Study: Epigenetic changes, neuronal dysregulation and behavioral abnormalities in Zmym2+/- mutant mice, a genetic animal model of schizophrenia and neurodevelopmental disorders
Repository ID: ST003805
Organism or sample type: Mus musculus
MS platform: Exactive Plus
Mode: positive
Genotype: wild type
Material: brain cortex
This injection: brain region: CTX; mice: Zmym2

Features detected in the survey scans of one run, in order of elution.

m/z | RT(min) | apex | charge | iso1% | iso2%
224.200 | 3.85 | 7.8e4 | - | - | -
227.163 | 3.86 | 1.1e5 | - | - | -
330.264 | 3.86 | 8.9e4 | - | - | -
269.211 | 3.86 | 2.1e5 | 1 | 18 | -
283.190 | 3.86 | 1.6e5 | - | - | -
471.130 | 3.86 | 1.4e5 | 1 | 21 | -
372.100 | 3.86 | 8.1e4 | - | - | -
287.123 | 3.87 | 1.3e5 | - | - | -
256.263 | 3.87 | 1.1e5 | - | - | -
407.232 | 3.87 | 9.4e4 | - | - | -
362.232 | 3.87 | 9.2e4 | - | - | -
300.253 | 3.87 | 7.8e4 | - | - | -
480.191 | 3.87 | 7.6e4 | - | - | -
225.148 | 3.87 | 5.6e5 | - | - | -
432.368 | 3.87 | 4.9e5 | 1 | 26 | -
253.180 | 3.87 | 4.7e5 | 1 | 16 | -
265.141 | 3.87 | 3.6e5 | - | - | -
367.188 | 3.87 | 1.3e5 | - | - | -
353.230 | 3.87 | 1.1e5 | - | - | -
419.240 | 3.87 | 1.1e5 | - | - | -
399.123 | 3.87 | 8.2e4 | - | - | -
285.290 | 3.88 | 1.7e5 | - | - | -
304.248 | 3.88 | 1.3e5 | - | - | -
271.274 | 3.88 | 1.4e5 | - | - | -
680.349 | 3.88 | 8.3e4 | 1 | 53 | -
706.327 | 3.89 | 4.8e5 | 1 | 35 | 10
272.258 | 3.89 | 2.8e5 | 1 | 18 | -
316.284 | 3.89 | 1.9e5 | 1 | 23 | -
388.342 | 3.89 | 1.4e5 | 1 | 23 | -
324.274 | 3.89 | 9.2e4 | - | - | -
236.059 | 3.89 | 7.3e4 | - | - | -
228.196 | 3.89 | 4.3e5 | 1 | 14 | -
307.247 | 3.89 | 2.5e5 | 1 | 21 | -
226.152 | 3.89 | 9.4e4 | - | - | -
372.347 | 3.90 | 6.7e5 | 1 | 27 | -
348.274 | 3.90 | 2.9e5 | 1 | 18 | -
242.211 | 3.90 | 1.3e5 | - | - | -
296.219 | 3.90 | 2.5e5 | 1 | 21 | -
290.269 | 3.90 | 1.4e5 | - | - | -
558.421 | 3.90 | 1.3e5 | 1 | 30 | -
267.158 | 3.90 | 9.7e4 | - | - | -
272.221 | 3.90 | 8.1e4 | - | - | -
274.180 | 3.91 | 2.5e5 | 1 | 23 | -
310.235 | 3.91 | 2.5e5 | 1 | 18 | -
392.300 | 3.91 | 2.7e5 | 1 | 25 | -
452.244 | 3.91 | 2.5e5 | 1 | 27 | -
480.353 | 3.91 | 8.6e4 | - | - | -
436.327 | 3.91 | 1.6e5 | 1 | 26 | -
516.208 | 3.91 | 1.4e5 | - | - | -
299.221 | 3.91 | 1.2e5 | - | - | -
256.227 | 3.92 | 2.5e5 | - | - | -
257.211 | 3.93 | 1.7e5 | - | - | -
359.183 | 3.93 | 1.7e5 | - | - | -
376.306 | 3.93 | 1.7e5 | - | - | -
265.179 | 3.93 | 1.6e5 | - | - | -
270.315 | 3.93 | 1.5e5 | 1 | 23 | -
288.254 | 3.93 | 1.4e5 | - | - | -
225.185 | 3.93 | 1.4e5 | - | - | -
306.204 | 3.93 | 7.3e4 | - | - | -
301.285 | 3.93 | 2.9e5 | 1 | 15 | -
325.200 | 3.93 | 1.9e5 | 1 | 18 | -
328.321 | 3.93 | 1.7e5 | 1 | 20 | -
323.220 | 3.93 | 1.1e5 | - | - | -
303.138 | 3.93 | 9.8e4 | - | - | -
243.941 | 3.93 | 7.4e4 | - | - | -
458.181 | 3.94 | 1.5e5 | 1 | 31 | -
288.263 | 3.94 | 7.4e4 | - | - | -
310.272 | 3.94 | 7.4e4 | - | - | -
332.316 | 3.94 | 4.6e5 | 1 | 21 | -
294.206 | 3.94 | 3.4e5 | 1 | 17 | -
792.365 | 3.94 | 1.4e5 | 1 | 38 | -
332.279 | 3.95 | 1.5e5 | - | - | -
337.235 | 3.95 | 1.2e5 | - | - | -
288.316 | 3.95 | 8.6e4 | - | - | -
420.332 | 3.95 | 1.5e5 | 1 | 27 | -
309.206 | 3.95 | 5.3e5 | 1 | 24 | -
256.263 | 3.95 | 3.6e5 | 1 | 19 | -
358.120 | 3.95 | 1.6e5 | 1 | 20 | -
258.279 | 3.95 | 1.5e5 | - | - | -
268.227 | 3.95 | 8.2e4 | - | - | -
239.127 | 3.96 | 1.1e5 | - | - | -
349.060 | 3.96 | 1.1e5 | - | - | -
279.231 | 3.96 | 9.5e4 | - | - | -
269.172 | 3.96 | 4.9e5 | 1 | 13 | -
297.242 | 3.96 | 2.8e5 | 1 | 19 | -
229.180 | 3.96 | 1.1e5 | - | - | -
464.358 | 3.96 | 1.0e5 | - | - | -
286.311 | 3.96 | 8.2e4 | - | - | -
350.305 | 3.97 | 1.6e5 | - | - | -
335.219 | 3.97 | 1.5e5 | - | - | -
342.300 | 3.97 | 7.4e4 | - | - | -
387.193 | 3.97 | 7.0e5 | 1 | 23 | -
409.175 | 3.97 | 5.7e5 | 1 | 24 | -
374.363 | 3.97 | 1.8e5 | 1 | 31 | -
341.232 | 3.97 | 1.4e5 | 1 | 19 | -
425.149 | 3.97 | 1.1e5 | - | - | -
358.258 | 3.97 | 7.9e4 | - | - | -
418.235 | 3.98 | 2.3e5 | 1 | 29 | -
404.219 | 3.98 | 9.0e4 | - | - | -
344.280 | 3.98 | 8.8e4 | - | - | -
295.226 | 3.98 | 2.4e5 | 1 | 21 | -
663.956 | 3.98 | 1.3e5 | 1 | 28 | -
423.288 | 3.98 | 1.2e5 | - | - | -
270.279 | 3.98 | 8.1e4 | - | - | -
447.915 | 3.99 | 6.0e5 | 1 | 10 | 77
456.864 | 3.99 | 5.1e5 | 1 | 12 | 25
461.930 | 3.99 | 3.8e5 | - | - | -
665.953 | 3.99 | 2.6e5 | 1 | 23 | 91
459.933 | 3.99 | 2.0e5 | - | - | -
272.258 | 3.99 | 1.8e5 | 1 | 24 | -
395.363 | 3.99 | 9.8e4 | - | - | -
470.841 | 3.99 | 9.3e4 | - | - | -
297.205 | 3.99 | 7.9e4 | - | - | -
445.918 | 3.99 | 3.3e5 | 1 | 10 | -
451.909 | 3.99 | 2.1e5 | - | - | -
616.463 | 3.99 | 1.3e5 | 1 | 29 | -
468.844 | 3.99 | 1.3e5 | - | - | -
669.946 | 3.99 | 9.7e4 | - | - | -
270.206 | 3.99 | 7.9e4 | - | - | -
463.927 | 3.99 | 3.0e5 | 1 | 12 | 46
241.216 | 3.99 | 3.0e5 | 1 | 19 | -
300.326 | 4.00 | 1.1e5 | - | - | -
305.247 | 4.00 | 7.7e4 | - | - | -
225.091 | 4.01 | 1.1e5 | - | - | -
325.237 | 4.01 | 8.4e4 | - | - | -
257.174 | 4.01 | 4.5e5 | 1 | 18 | -
338.266 | 4.01 | 2.3e5 | 1 | 23 | -
227.248 | 4.01 | 1.7e5 | 1 | 17 | -
382.316 | 4.02 | 1.2e5 | - | - | -
360.180 | 4.02 | 1.2e5 | - | - | -
311.221 | 4.02 | 1.0e5 | - | - | -
240.232 | 4.02 | 4.7e5 | 1 | 19 | -
310.201 | 4.02 | 2.7e5 | 1 | 20 | -
267.195 | 4.02 | 2.6e5 | - | - | -
296.222 | 4.02 | 8.8e4 | - | - | -
374.196 | 4.02 | 7.6e4 | - | - | -
315.156 | 4.02 | 7.4e4 | - | - | -
286.274 | 4.03 | 5.6e5 | 1 | 19 | -
285.206 | 4.03 | 2.1e5 | 1 | 17 | 15
236.084 | 4.03 | 7.2e4 | - | - | -
402.227 | 4.03 | 1.6e5 | - | - | -
384.394 | 4.03 | 8.4e4 | - | - | -
407.183 | 4.03 | 1.8e5 | 1 | 28 | -
360.274 | 4.03 | 8.6e4 | - | - | -
221.153 | 4.04 | 5.7e5 | 1 | 17 | -
399.272 | 4.04 | 3.3e5 | 1 | 25 | -
265.216 | 4.04 | 1.9e5 | 1 | 24 | -
273.206 | 4.04 | 7.5e4 | - | - | -
367.245 | 4.04 | 6.5e5 | 1 | 18 | -
327.253 | 4.04 | 2.6e5 | 1 | 24 | -
313.237 | 4.04 | 1.9e5 | - | - | -
340.247 | 4.04 | 1.1e5 | - | - | -
314.305 | 4.04 | 1.0e5 | - | - | -
249.184 | 4.05 | 2.7e5 | 1 | 17 | -
271.227 | 4.05 | 1.6e5 | 1 | 19 | -
384.139 | 4.05 | 7.5e4 | - | - | -
239.200 | 4.05 | 1.1e5 | - | - | -
362.290 | 4.05 | 8.7e4 | - | - | -
345.263 | 4.05 | 7.1e4 | - | - | -
331.188 | 4.06 | 6.3e5 | 1 | 21 | -
238.144 | 4.06 | 5.7e5 | 1 | 14 | -
346.331 | 4.06 | 4.6e5 | 1 | 20 | -
291.195 | 4.06 | 4.4e5 | 1 | 16 | -
308.221 | 4.06 | 2.2e5 | 1 | 25 | -
512.244 | 4.06 | 1.8e5 | 1 | 30 | -
283.226 | 4.06 | 1.6e5 | 1 | 14 | -
594.160 | 4.06 | 1.2e5 | 1 | 37 | -
315.135 | 4.06 | 1.0e5 | - | - | -
414.301 | 4.06 | 7.7e4 | - | - | -
289.178 | 4.06 | 1.1e5 | - | - | -
294.206 | 4.06 | 1.0e5 | - | - | -
432.310 | 4.06 | 8.2e4 | 1 | 37 | -
341.093 | 4.07 | 1.9e5 | - | - | -
450.321 | 4.07 | 8.3e4 | 1 | 33 | -
413.288 | 4.07 | 7.6e4 | - | - | -
279.194 | 4.07 | 1.2e5 | - | - | -
309.242 | 4.07 | 1.1e5 | 1 | 30 | -
440.277 | 4.07 | 1.2e5 | 1 | 31 | -
313.143 | 4.08 | 2.6e5 | 1 | 20 | -
305.219 | 4.08 | 1.2e5 | 1 | 20 | -
242.284 | 4.08 | 1.3e5 | - | - | -
674.504 | 4.08 | 1.1e5 | 1 | 34 | -
346.135 | 4.09 | 4.1e5 | 1 | 20 | 16
224.063 | 4.09 | 2.6e5 | - | - | -
332.119 | 4.09 | 2.5e5 | 1 | 23 | 15
298.081 | 4.09 | 1.9e5 | - | - | -
281.050 | 4.09 | 1.5e5 | - | - | -
286.238 | 4.09 | 1.4e5 | 1 | 21 | -
315.093 | 4.09 | 1.4e5 | 1 | 22 | -
277.215 | 4.09 | 7.1e4 | - | - | -
355.368 | 4.10 | 1.7e5 | - | - | -
299.079 | 4.10 | 1.2e5 | - | - | -
310.235 | 4.10 | 3.7e5 | 1 | 23 | -
320.255 | 4.10 | 2.3e5 | 1 | 20 | -
339.373 | 4.10 | 1.1e5 | 1 | 21 | -
303.193 | 4.10 | 7.8e4 | - | - | -
288.253 | 4.11 | 3.8e5 | 1 | 17 | -
298.274 | 4.11 | 1.8e5 | 1 | 25 | -
263.200 | 4.11 | 1.7e5 | 1 | 24 | -
228.268 | 4.11 | 2.2e5 | 1 | 19 | -
253.179 | 4.11 | 1.8e5 | 1 | 19 | -
426.320 | 4.11 | 8.2e4 | - | - | -
299.305 | 4.11 | 7.3e4 | - | - | -
271.190 | 4.11 | 4.6e5 | 1 | 19 | -
223.096 | 4.11 | 8.9e4 | - | - | -
344.316 | 4.12 | 6.4e5 | 1 | 24 | -
284.222 | 4.12 | 4.0e5 | 1 | 19 | -
243.138 | 4.12 | 1.6e5 | 1 | 21 | -
514.223 | 4.12 | 1.0e5 | 1 | 43 | -
310.201 | 4.12 | 5.5e5 | 1 | 21 | -
253.143 | 4.12 | 1.1e5 | - | - | -
396.104 | 4.13 | 1.9e5 | - | - | -
317.114 | 4.13 | 1.1e5 | - | - | -
257.211 | 4.13 | 7.4e4 | - | - | -
481.082 | 4.13 | 7.3e4 | - | - | -
311.126 | 4.13 | 4.7e5 | 1 | 16 | 5
380.277 | 4.13 | 1.3e5 | 1 | 23 | -
358.295 | 4.13 | 9.5e4 | - | - | -
306.204 | 4.14 | 1.1e5 | - | - | -
390.087 | 4.14 | 7.3e4 | - | - | -
298.347 | 4.14 | 3.4e5 | 1 | 19 | -
300.289 | 4.14 | 2.0e5 | - | - | -
241.264 | 4.14 | 1.4e5 | - | - | -
374.326 | 4.14 | 1.3e5 | 1 | 28 | -
315.195 | 4.15 | 2.1e5 | 1 | 19 | -
244.227 | 4.15 | 1.7e5 | 1 | 14 | -
249.185 | 4.15 | 4.0e5 | - | - | -
259.190 | 4.15 | 2.7e5 | 1 | 13 | -
251.200 | 4.15 | 1.9e5 | 1 | 21 | -
369.261 | 4.15 | 1.9e5 | 1 | 26 | -
340.284 | 4.15 | 8.2e4 | - | - | -
269.247 | 4.16 | 6.8e5 | 1 | 20 | -
318.300 | 4.16 | 2.4e5 | 1 | 27 | -
351.251 | 4.16 | 1.4e5 | - | - | -
352.321 | 4.16 | 1.1e5 | - | - | -
414.321 | 4.17 | 8.5e4 | - | - | -
315.156 | 4.17 | 7.1e4 | - | - | -
226.216 | 4.17 | 2.1e5 | 1 | 18 | -
222.182 | 4.17 | 1.4e5 | - | - | -
398.287 | 4.17 | 9.4e4 | - | - | -
296.258 | 4.17 | 7.2e4 | - | - | -
481.384 | 4.18 | 1.8e5 | 1 | 29 | -
569.438 | 4.18 | 1.1e5 | 1 | 42 | -
524.575 | 4.18 | 9.2e4 | - | - | -
442.313 | 4.18 | 8.2e4 | - | - | -
508.384 | 4.18 | 4.1e5 | 1 | 29 | -
525.411 | 4.18 | 2.4e5 | - | - | -
293.173 | 4.18 | 1.7e5 | 1 | 19 | -
316.301 | 4.18 | 1.5e5 | 1 | 22 | -
316.305 | 4.19 | 1.4e5 | - | - | -
293.208 | 4.19 | 5.1e5 | 1 | 16 | -
271.226 | 4.19 | 3.2e5 | 1 | 22 | -
253.216 | 4.19 | 3.2e5 | 1 | 19 | -
360.347 | 4.19 | 2.0e5 | 1 | 24 | -
225.221 | 4.19 | 1.6e5 | - | - | -
552.410 | 4.19 | 1.3e5 | - | - | -
267.172 | 4.19 | 5.1e5 | 1 | 14 | -
235.205 | 4.20 | 1.3e5 | - | - | -
428.109 | 4.20 | 8.4e4 | - | - | -
316.194 | 4.20 | 3.0e5 | 1 | 21 | -
343.131 | 4.20 | 2.4e5 | 1 | 17 | -
321.149 | 4.20 | 2.3e5 | 1 | 18 | -
329.316 | 4.20 | 1.6e5 | - | - | -
355.109 | 4.20 | 1.1e5 | - | - | -
280.263 | 4.21 | 1.5e5 | 1 | 22 | -
273.185 | 4.21 | 3.3e5 | 1 | 20 | -
339.251 | 4.22 | 1.1e5 | - | - | -
361.222 | 4.22 | 2.1e5 | 1 | 20 | -
383.204 | 4.22 | 1.8e5 | 1 | 21 | -
372.347 | 4.22 | 1.1e5 | 1 | 23 | -
247.227 | 4.23 | 1.1e5 | 1 | 21 | -
317.157 | 4.23 | 7.7e4 | - | - | -
372.311 | 4.24 | 4.3e5 | 1 | 23 | -
448.327 | 4.24 | 1.0e5 | 1 | 24 | -
436.129 | 4.24 | 8.7e4 | - | - | -
360.274 | 4.24 | 8.5e4 | - | - | -
371.240 | 4.24 | 2.8e5 | - | - | -
366.285 | 4.24 | 1.2e5 | - | - | -
404.301 | 4.24 | 1.2e5 | 1 | 34 | -
267.195 | 4.25 | 5.5e5 | 1 | 17 | -
414.147 | 4.25 | 1.1e5 | - | - | -
298.274 | 4.25 | 1.0e5 | 1 | 19 | -
393.261 | 4.25 | 7.5e4 | - | - | -
330.300 | 4.25 | 7.2e4 | - | - | -
307.188 | 4.25 | 5.4e5 | 1 | 18 | -
329.169 | 4.25 | 1.9e5 | 1 | 20 | -
298.237 | 4.25 | 7.2e4 | - | - | -
302.232 | 4.26 | 1.4e5 | - | - | -
295.188 | 4.27 | 1.4e5 | 1 | 15 | 19
358.331 | 4.27 | 9.3e4 | 1 | 22 | -
340.215 | 4.27 | 8.5e4 | - | - | -
257.211 | 4.28 | 7.1e5 | 1 | 16 | -
510.286 | 4.28 | 4.1e5 | 1 | 35 | -
313.177 | 4.28 | 1.6e5 | 1 | 24 | -
284.295 | 4.28 | 1.2e5 | 1 | 22 | -
290.232 | 4.28 | 7.7e4 | - | - | -
275.221 | 4.28 | 4.2e5 | 1 | 19 | -
275.237 | 4.29 | 4.0e5 | 1 | 21 | -
457.304 | 4.29 | 2.0e5 | 1 | 24 | -
316.285 | 4.29 | 1.8e5 | 1 | 20 | -
237.148 | 4.29 | 1.7e5 | 1 | 21 | -
311.258 | 4.29 | 1.7e5 | 1 | 21 | -
252.159 | 4.29 | 1.4e5 | - | - | -
543.343 | 4.30 | 4.1e5 | 1 | 37 | 7
516.332 | 4.30 | 2.8e5 | 1 | 29 | -
377.266 | 4.30 | 1.5e5 | 1 | 29 | -
315.193 | 4.30 | 1.5e5 | - | - | -
535.354 | 4.30 | 8.4e4 | 1 | 34 | -
282.279 | 4.31 | 7.2e5 | 1 | 20 | -
255.279 | 4.31 | 5.4e5 | 1 | 19 | -
293.174 | 4.31 | 4.1e5 | 1 | 22 | -
315.156 | 4.31 | 2.1e5 | 1 | 19 | -
403.209 | 4.31 | 1.4e5 | 1 | 29 | -
314.305 | 4.32 | 1.7e5 | 1 | 22 | -
247.227 | 4.32 | 3.3e5 | 1 | 19 | -
367.245 | 4.32 | 2.4e5 | 1 | 19 | -
275.258 | 4.32 | 9.0e4 | - | - | -
354.336 | 4.32 | 2.5e5 | 1 | 30 | -
291.253 | 4.33 | 3.5e5 | 1 | 15 | -
255.232 | 4.33 | 2.7e5 | 1 | 20 | -
308.279 | 4.33 | 2.2e5 | 1 | 21 | -
279.279 | 4.33 | 1.4e5 | 1 | 20 | -
237.221 | 4.33 | 1.4e5 | - | - | -
292.284 | 4.33 | 8.1e4 | - | - | -
355.215 | 4.33 | 7.5e4 | - | - | -
352.305 | 4.33 | 1.3e5 | - | - | -
321.240 | 4.33 | 8.7e4 | - | - | -
387.320 | 4.33 | 8.5e4 | - | - | -
335.278 | 4.33 | 7.5e4 | - | - | -
468.308 | 4.33 | 7.1e4 | 1 | 38 | -
372.347 | 4.34 | 1.7e5 | 1 | 30 | -
396.331 | 4.34 | 1.5e5 | - | - | -
329.210 | 4.34 | 8.7e4 | - | - | -
440.358 | 4.35 | 1.6e5 | 1 | 25 | -
484.384 | 4.35 | 1.6e5 | - | - | -
315.173 | 4.35 | 1.5e5 | 1 | 22 | -
312.253 | 4.35 | 1.5e5 | - | - | -
455.352 | 4.35 | 1.3e5 | 1 | 37 | -
495.344 | 4.35 | 1.1e5 | - | - | -
572.436 | 4.35 | 1.1e5 | 1 | 34 | -
401.229 | 4.35 | 1.0e5 | - | - | -
258.242 | 4.35 | 9.9e4 | - | - | -
528.410 | 4.35 | 1.3e5 | 1 | 41 | -
339.289 | 4.35 | 1.1e5 | - | - | -
616.462 | 4.35 | 8.7e4 | 1 | 36 | -
427.303 | 4.36 | 1.4e5 | - | - | -
391.106 | 4.36 | 8.0e4 | - | - | -
301.216 | 4.36 | 7.5e4 | - | - | -
267.232 | 4.36 | 9.8e4 | - | - | -
451.148 | 4.36 | 9.5e4 | - | - | -
349.235 | 4.36 | 7.3e4 | - | - | -
443.204 | 4.36 | 7.2e4 | - | - | -
393.308 | 4.36 | 5.8e5 | 1 | 24 | -
355.284 | 4.36 | 5.2e5 | - | - | -
352.318 | 4.36 | 2.5e5 | 1 | 25 | -
416.267 | 4.36 | 2.4e5 | 1 | 14 | -
336.311 | 4.36 | 2.1e5 | - | - | -
268.263 | 4.36 | 1.5e5 | - | - | -
319.284 | 4.36 | 1.4e5 | - | - | -
400.167 | 4.36 | 8.2e4 | - | - | -
299.258 | 4.37 | 3.0e5 | 1 | 20 | -
373.295 | 4.37 | 2.1e5 | 1 | 23 | -
307.224 | 4.37 | 1.5e5 | 1 | 19 | -
602.332 | 4.37 | 7.4e4 | - | - | -
396.280 | 4.37 | 4.4e5 | - | - | -
341.268 | 4.37 | 1.8e5 | - | - | -
512.395 | 4.37 | 7.8e4 | - | - | -
309.204 | 4.38 | 2.0e5 | - | - | -
404.337 | 4.38 | 1.7e5 | 1 | 36 | -
356.288 | 4.38 | 1.1e5 | - | - | -
318.264 | 4.38 | 1.9e5 | 1 | 30 | -
532.384 | 4.38 | 1.8e5 | - | - | -
411.251 | 4.38 | 8.4e4 | - | - | -
524.361 | 4.38 | 8.1e4 | - | - | -
287.221 | 4.39 | 5.2e5 | 1 | 16 | -
335.165 | 4.39 | 5.5e5 | 1 | 16 | -
442.125 | 4.39 | 2.0e5 | 1 | 18 | -
380.337 | 4.39 | 1.8e5 | - | - | -
279.231 | 4.39 | 1.4e5 | 1 | 30 | -
323.258 | 4.39 | 1.1e5 | - | - | -
431.347 | 4.39 | 7.3e4 | - | - | -
357.147 | 4.40 | 4.8e5 | 1 | 19 | -
460.294 | 4.40 | 4.0e5 | 1 | 18 | 48
342.336 | 4.40 | 3.6e5 | 1 | 21 | -
432.368 | 4.40 | 7.6e4 | - | - | -
476.394 | 4.40 | 1.1e5 | - | - | -
363.310 | 4.40 | 7.1e4 | - | - | -
273.097 | 4.40 | 2.0e5 | 1 | 18 | -
356.278 | 4.40 | 1.3e5 | - | - | -
476.322 | 4.40 | 8.2e4 | - | - | -
390.321 | 4.41 | 2.9e5 | 1 | 26 | 20
262.216 | 4.41 | 1.5e5 | - | - | -
259.154 | 4.41 | 1.2e5 | - | - | -
361.222 | 4.41 | 6.5e5 | 1 | 18 | -
269.138 | 4.41 | 8.0e4 | - | - | -
441.188 | 4.42 | 3.7e5 | 1 | 23 | -
504.320 | 4.42 | 3.5e5 | 1 | 27 | -
424.363 | 4.42 | 2.4e5 | 1 | 28 | -
576.411 | 4.42 | 1.6e5 | 1 | 38 | -
827.440 | 4.42 | 1.0e5 | 1 | 58 | -
